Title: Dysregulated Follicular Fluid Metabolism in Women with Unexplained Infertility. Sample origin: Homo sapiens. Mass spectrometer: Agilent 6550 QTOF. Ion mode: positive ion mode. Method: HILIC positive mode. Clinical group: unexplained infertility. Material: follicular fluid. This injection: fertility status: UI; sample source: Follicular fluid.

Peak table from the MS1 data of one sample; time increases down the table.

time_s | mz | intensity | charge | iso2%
82 | 486.2886 | 2.9e3 | - | -
82 | 262.2359 | 2.7e3 | - | -
82 | 279.2292 | 2.6e3 | - | -
82 | 439.3758 | 2.5e3 | - | -
82 | 272.9674 | 2.3e3 | - | -
82 | 287.2706 | 2.1e3 | - | -
82 | 310.3077 | 2.0e3 | - | -
82 | 545.2813 | 2.0e3 | - | -
82 | 121.0734 | 1.9e3 | - | -
85 | 250.1574 | 6.5e3 | - | -
85 | 142.1218 | 4.0e3 | - | -
85 | 356.2816 | 2.4e3 | - | -
88 | 868.6468 | 6.1e3 | - | -
88 | 902.6916 | 5.9e3 | - | -
88 | 860.6047 | 5.4e3 | - | -
88 | 904.7067 | 4.8e3 | - | -
88 | 859.5936 | 4.6e3 | - | -
88 | 864.6262 | 4.3e3 | - | -
88 | 872.5455 | 4.0e3 | - | -
91 | 844.5181 | 7.0e3 | - | -
91 | 118.1213 | 6.4e3 | - | -
91 | 184.0714 | 6.0e3 | - | -
91 | 846.5306 | 4.7e3 | - | -
91 | 976.6212 | 2.9e3 | - | -
95 | 800.6218 | 3.2e3 | - | -
95 | 764.5530 | 2.3e3 | - | -
98 | 844.6436 | 4.2e3 | 1 | -
98 | 169.1329 | 3.1e3 | - | -
98 | 221.1681 | 2.2e3 | - | -
102 | 718.5679 | 6.9e3 | 1 | -
102 | 980.6514 | 2.8e3 | - | -
102 | 123.1156 | 2.5e3 | - | -
102 | 144.1099 | 2.0e3 | - | -
106 | 720.5818 | 6.6e3 | 1 | -
106 | 706.5311 | 4.1e3 | - | -
106 | 172.1681 | 3.9e3 | - | -
106 | 954.6337 | 2.5e3 | - | -
106 | 460.2393 | 1.9e3 | - | -
106 | 978.6338 | 1.7e3 | - | -
106 | 840.5577 | 1.7e3 | - | -
106 | 716.5498 | 1.6e3 | - | -
109 | 867.5355 | 2.4e3 | - | -
109 | 251.1154 | 1.5e3 | - | -
113 | 100.1108 | 5.7e3 | - | -
113 | 259.2396 | 2.2e3 | - | -
117 | 697.5778 | 3.8e3 | 1 | -
117 | 854.4783 | 2.6e3 | - | -
117 | 841.5144 | 2.1e3 | - | -
117 | 715.6121 | 1.8e3 | - | -
117 | 392.2838 | 1.5e3 | - | -
119 | 664.5967 | 3.3e3 | - | -
119 | 174.1579 | 3.2e3 | - | -
119 | 794.7126 | 2.9e3 | - | -
119 | 309.2347 | 2.8e3 | - | -
119 | 215.1773 | 2.3e3 | - | -
119 | 201.1628 | 2.0e3 | - | -
119 | 356.3485 | 1.4e3 | - | -
124 | 161.1318 | 6.7e3 | - | -
124 | 175.1466 | 4.0e3 | - | -
124 | 129.1005 | 2.4e3 | - | -
124 | 235.2001 | 2.0e3 | - | -
124 | 219.2093 | 1.8e3 | - | -
128 | 147.1151 | 5.9e3 | - | -
128 | 139.0489 | 5.7e3 | - | -
128 | 243.2084 | 3.7e3 | - | -
128 | 796.7294 | 3.2e3 | 1 | -
128 | 594.5951 | 2.4e3 | - | -
128 | 886.5033 | 2.4e3 | - | -
128 | 649.5856 | 2.2e3 | - | -
128 | 836.7598 | 2.1e3 | - | -
128 | 247.2411 | 2.1e3 | - | -
128 | 372.3523 | 2.0e3 | - | -
128 | 874.6594 | 2.0e3 | - | -
128 | 740.6649 | 1.9e3 | - | -
128 | 681.6307 | 1.8e3 | - | -
128 | 313.2778 | 1.7e3 | - | -
128 | 103.0526 | 1.6e3 | - | -
131 | 862.5023 | 4.6e3 | 1 | -
131 | 130.1068 | 4.5e3 | - | -
131 | 849.6486 | 2.8e3 | - | -
131 | 845.5210 | 2.7e3 | - | -
131 | 853.6801 | 2.5e3 | - | -
131 | 892.5364 | 2.3e3 | - | -
131 | 351.1742 | 2.2e3 | - | -
131 | 795.7168 | 2.0e3 | - | -
131 | 467.2983 | 1.8e3 | - | -
131 | 248.0694 | 1.7e3 | - | -
131 | 821.7332 | 1.5e3 | - | -
134 | 840.6255 | 5.2e3 | - | -
134 | 864.5129 | 3.8e3 | - | -
134 | 976.6214 | 3.4e3 | - | -
134 | 799.6242 | 2.8e3 | - | -
134 | 854.6904 | 2.5e3 | - | -
134 | 826.6559 | 2.5e3 | - | -
138 | 866.5315 | 4.6e3 | - | -
138 | 980.6512 | 3.5e3 | - | -
138 | 494.2606 | 2.2e3 | - | -
138 | 754.5292 | 2.2e3 | - | -
141 | 730.5290 | 3.8e3 | - | -
141 | 817.6228 | 3.2e3 | - | -
